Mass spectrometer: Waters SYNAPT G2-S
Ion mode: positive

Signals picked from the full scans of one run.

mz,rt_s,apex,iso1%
159.957,17,3.1e2,-
129.139,25,1.5e3,-
189.047,27,6.6e3,-
143.042,27,5.6e3,-
126.973,28,3.6e3,-
156.965,28,3.6e3,-
273.144,29,2.3e3,-
291.155,29,2.0e3,-
310.169,29,1.5e3,-
189.160,30,3.8e3,-
347.121,30,2.6e3,-
132.102,32,5.3e3,-
225.123,32,5.2e3,-
144.048,32,1.5e3,-
395.095,32,1.2e3,-
250.093,32,8.5e2,-
141.066,33,4.8e3,-
689.210,33,3.4e3,-
706.187,33,2.0e3,-
157.062,33,9.7e2,-
175.072,33,5.9e2,-
132.065,34,5.2e3,-
110.071,34,4.1e3,-
171.077,34,3.9e3,-
152.082,34,2.8e3,-
129.103,34,2.8e3,-
375.052,34,2.4e3,-
453.124,34,2.3e3,-
125.071,34,2.1e3,-
166.085,34,2.1e3,-
277.090,34,2.1e3,-
102.055,34,1.8e3,-
182.081,34,1.5e3,-
293.062,34,1.1e3,-
203.052,34,8.8e2,-
244.129,34,5.7e2,-
128.107,35,6.4e3,-
110.060,35,3.8e3,-
393.099,35,3.4e3,-
248.113,35,3.1e3,-
